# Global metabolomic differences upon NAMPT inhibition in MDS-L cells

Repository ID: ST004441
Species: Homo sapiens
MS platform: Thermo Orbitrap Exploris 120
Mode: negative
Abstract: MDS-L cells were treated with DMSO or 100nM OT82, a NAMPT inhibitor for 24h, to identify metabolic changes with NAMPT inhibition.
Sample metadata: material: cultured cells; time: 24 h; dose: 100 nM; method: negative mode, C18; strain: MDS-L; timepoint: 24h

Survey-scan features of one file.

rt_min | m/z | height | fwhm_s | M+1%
2.07 | 365.088 | 9.6e4 | 3 | -
2.07 | 287.223 | 8.2e4 | 6 | -
2.07 | 433.152 | 6.6e4 | 7 | -
2.07 | 397.226 | 5.6e4 | 3 | -
2.07 | 381.195 | 4.8e4 | 2 | -
2.07 | 257.139 | 4.7e4 | 3 | -
2.08 | 189.092 | 1.6e5 | 4 | -
2.08 | 357.228 | 1.1e5 | 3 | -
2.08 | 205.087 | 8.5e4 | 4 | -
2.08 | 345.192 | 6.7e4 | 5 | -
2.08 | 299.186 | 6.1e4 | 4 | -
2.08 | 193.087 | 1.6e5 | 2 | -
2.08 | 66.010 | 9.2e4 | 4 | -
2.08 | 387.286 | 8.5e4 | 2 | -
2.08 | 241.145 | 5.9e4 | 3 | -
2.08 | 297.244 | 5.2e4 | 5 | -
2.08 | 258.179 | 4.2e4 | 2 | -
2.09 | 332.174 | 1.2e5 | 7 | -
2.09 | 412.172 | 9.7e4 | 4 | -
2.09 | 237.150 | 9.3e4 | 3 | -
2.09 | 105.955 | 8.6e4 | 9 | -
2.09 | 99.009 | 7.0e4 | 4 | -
2.09 | 165.092 | 6.3e4 | 2 | -
2.09 | 185.155 | 6.3e4 | 6 | -
2.09 | 134.035 | 6.1e4 | 4 | -
2.09 | 179.071 | 6.0e4 | 1 | -
2.09 | 301.202 | 5.4e4 | 3 | -
2.09 | 481.302 | 4.1e4 | 3 | -
2.09 | 401.302 | 3.6e5 | 2 | 25
2.09 | 229.145 | 1.6e5 | 2 | -
2.09 | 805.580 | 1.5e5 | 12 | -
2.09 | 807.502 | 6.9e4 | 8 | -
2.09 | 375.166 | 5.3e4 | 2 | -
2.09 | 129.092 | 5.0e4 | 2 | -
2.09 | 459.260 | 4.4e4 | 2 | -
2.10 | 462.257 | 4.2e5 | 3 | 45
2.10 | 377.201 | 1.3e5 | 2 | -
2.10 | 177.092 | 1.3e5 | 5 | -
2.10 | 791.564 | 1.2e5 | 8 | -
2.10 | 787.533 | 1.2e5 | 11 | -
2.10 | 119.035 | 7.7e4 | 7 | -
2.10 | 315.254 | 6.8e4 | 7 | -
2.10 | 419.229 | 6.1e4 | 5 | -
2.10 | 285.171 | 5.8e4 | 5 | -
2.10 | 796.546 | 5.6e4 | 4 | -
2.10 | 884.537 | 5.5e4 | 9 | -
2.10 | 303.181 | 4.4e4 | 2 | -
2.10 | 224.028 | 3.5e5 | 1 | -
2.10 | 838.560 | 3.2e5 | 12 | -
2.10 | 283.191 | 2.3e5 | 2 | -
2.10 | 420.152 | 2.2e5 | 8 | -
2.10 | 762.530 | 1.6e5 | 13 | -
2.10 | 445.186 | 8.9e4 | 1 | -
2.10 | 802.597 | 8.3e4 | 6 | -
2.10 | 197.118 | 8.0e4 | 3 | -
2.10 | 118.970 | 6.6e4 | 6 | -
2.10 | 395.239 | 6.5e4 | 6 | -
2.10 | 89.941 | 6.2e4 | 12 | -
2.10 | 757.915 | 6.1e4 | 9 | -
2.10 | 101.061 | 5.7e4 | 7 | -
2.10 | 816.576 | 2.4e5 | 12 | -
2.10 | 155.874 | 1.2e5 | 14 | -
2.10 | 163.040 | 5.5e4 | 2 | -
2.10 | 803.563 | 5.3e4 | 4 | -
2.10 | 118.016 | 5.0e4 | 4 | -
2.10 | 86.025 | 4.3e4 | 4 | -
2.11 | 375.257 | 1.2e5 | 7 | -
2.11 | 212.075 | 1.2e5 | 1 | -
2.11 | 330.292 | 6.4e4 | 6 | -
2.11 | 285.134 | 6.0e4 | 3 | -
2.11 | 129.019 | 4.4e4 | 3 | -
2.11 | 413.231 | 3.9e4 | 2 | -
2.11 | 720.498 | 1.7e5 | 13 | -
2.11 | 501.110 | 6.3e4 | 6 | -
2.11 | 199.170 | 4.6e4 | 2 | -
2.12 | 788.545 | 4.1e5 | 11 | -
2.12 | 786.529 | 2.4e5 | 10 | -
2.12 | 909.550 | 1.7e5 | 8 | 48
2.12 | 195.139 | 1.7e5 | 2 | -
2.12 | 180.067 | 1.3e5 | 2 | -
2.12 | 163.076 | 1.2e5 | 2 | -
2.12 | 854.591 | 9.4e4 | 8 | -
2.12 | 814.559 | 7.7e4 | 12 | -
2.12 | 339.181 | 6.6e4 | 8 | -
2.12 | 765.548 | 6.4e4 | 6 | -
2.12 | 769.535 | 6.1e4 | 5 | -
2.12 | 71.014 | 5.3e4 | 4 | -
2.12 | 122.025 | 4.7e4 | 1 | -
2.12 | 371.084 | 4.6e4 | 2 | -
2.12 | 263.060 | 3.9e5 | 1 | -
2.12 | 191.108 | 3.2e5 | 3 | -
2.12 | 287.186 | 2.0e5 | 2 | -
2.12 | 136.863 | 1.6e5 | 2 | -
2.12 | 444.142 | 1.4e5 | 15 | -
2.12 | 435.278 | 1.3e5 | 9 | -
2.12 | 859.534 | 1.0e5 | 10 | 61
2.12 | 802.560 | 1.0e5 | 8 | -
2.12 | 475.264 | 9.7e4 | 3 | -
2.12 | 373.223 | 8.3e4 | 9 | -
2.12 | 774.529 | 8.3e4 | 9 | -
